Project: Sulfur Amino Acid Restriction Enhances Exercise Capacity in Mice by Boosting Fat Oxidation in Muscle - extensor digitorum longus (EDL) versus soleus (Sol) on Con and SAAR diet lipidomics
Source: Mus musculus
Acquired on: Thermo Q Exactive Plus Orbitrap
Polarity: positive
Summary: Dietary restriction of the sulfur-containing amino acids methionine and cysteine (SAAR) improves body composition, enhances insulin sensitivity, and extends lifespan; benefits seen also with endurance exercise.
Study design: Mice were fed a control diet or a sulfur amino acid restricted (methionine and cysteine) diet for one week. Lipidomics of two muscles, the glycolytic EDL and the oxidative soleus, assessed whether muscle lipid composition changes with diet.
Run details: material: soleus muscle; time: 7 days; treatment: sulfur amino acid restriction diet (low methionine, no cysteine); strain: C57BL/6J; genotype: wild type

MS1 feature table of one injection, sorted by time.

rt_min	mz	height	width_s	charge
20.25	833.757	6.8e5	8	-
20.25	549.487	4.5e5	13	-
20.27	922.842	1.1e6	8	1
20.27	851.571	1.1e6	11	1
20.27	597.449	3.1e5	10	-
20.30	984.874	7.3e5	6	-
20.30	265.252	5.8e5	13	-
20.30	784.673	4.8e5	14	-
20.32	877.622	1.2e6	10	-
20.32	976.883	4.1e5	22	-
20.34	877.634	2.0e6	13	1
20.34	941.827	1.9e6	13	1
20.34	881.754	1.5e6	13	1
20.34	948.858	1.5e6	10	1
20.34	878.627	1.1e6	10	-
20.34	859.775	9.8e5	11	-
20.34	990.867	5.8e5	7	1
20.34	861.776	3.5e5	7	-
20.36	875.973	1.6e6	14	-
20.36	918.827	8.0e5	11	-
20.36	932.824	5.9e5	7	-
20.36	535.882	3.9e5	7	-
20.39	742.669	1.6e6	10	1
20.41	576.506	4.3e5	10	-
20.46	967.841	1.9e6	13	1
20.46	974.873	1.3e6	22	-
20.46	904.687	1.2e6	11	1
20.46	339.288	5.8e5	21	-
20.46	968.881	4.4e5	24	-
20.46	867.765	3.6e5	8	-
20.48	838.785	2.6e6	14	1
20.48	907.769	2.0e6	17	1
20.48	944.842	8.5e5	13	1
20.48	690.617	8.0e5	13	-
20.48	958.842	7.3e5	11	1
20.50	601.518	1.9e6	13	1
20.50	901.950	1.6e6	15	-
20.50	885.790	9.9e5	14	1
20.50	691.620	5.9e5	11	-
20.53	940.830	1.2e6	19	-
20.53	629.549	1.1e6	10	1
20.53	975.876	6.6e5	24	-
20.53	993.857	3.2e5	11	-
20.53	923.745	3.1e5	11	-
20.55	808.773	7.8e5	11	1
20.55	791.703	5.8e5	11	-
20.55	631.565	5.0e5	14	-
20.55	938.815	4.5e5	13	-
20.55	580.638	3.2e5	10	-
20.57	882.790	2.4e6	13	1
20.57	957.863	1.9e6	14	-
20.57	832.774	1.3e6	8	1
20.57	927.932	4.7e5	10	-
20.60	978.847	2.6e6	24	1
20.60	933.786	1.1e6	11	1
20.60	964.831	8.8e5	10	1
20.60	591.534	6.2e5	11	1
20.62	577.627	5.8e5	8	1
20.62	792.706	4.7e5	10	1
20.62	617.549	4.3e5	11	1
20.62	395.225	3.2e5	13	-
20.64	834.599	2.2e6	8	-
20.64	858.790	1.8e6	8	1
20.64	884.805	1.8e6	10	1
20.64	807.572	1.3e6	8	-
20.64	934.820	1.2e6	10	1
20.64	758.568	6.8e5	7	-
20.64	594.654	6.5e5	11	1
20.64	923.789	5.9e5	6	-
20.64	760.584	5.3e5	14	-
20.64	894.752	4.2e5	13	-
20.64	786.600	4.1e5	17	-
20.64	818.721	4.1e5	7	-
20.64	868.738	3.6e5	10	-
20.67	908.863	1.5e6	8	1
20.67	551.503	1.1e6	10	1
20.67	895.852	4.3e5	7	-
20.67	858.759	3.8e5	7	-
20.67	857.755	3.8e5	10	-
20.67	921.788	3.3e5	8	-
20.69	579.534	2.7e6	11	1
20.69	910.817	1.9e6	14	1
20.71	879.645	7.3e5	8	1
20.74	577.518	2.9e6	13	-
20.74	883.770	1.4e6	11	1
20.74	950.873	8.8e5	11	1
20.76	877.982	6.6e5	8	-
20.78	886.821	1.6e6	14	1
20.81	903.967	9.4e5	10	-
20.81	976.888	9.1e5	14	1
20.81	887.804	8.1e5	6	-
20.81	970.859	7.3e5	11	-
20.81	946.858	4.6e5	8	-
20.83	603.534	2.1e6	14	1
20.83	910.789	1.3e6	15	-
20.83	960.856	4.3e5	10	1
20.85	631.565	1.3e6	13	1
20.90	760.584	1.2e6	6	-
20.90	786.599	7.9e5	7	-
20.92	971.872	5.8e5	8	-
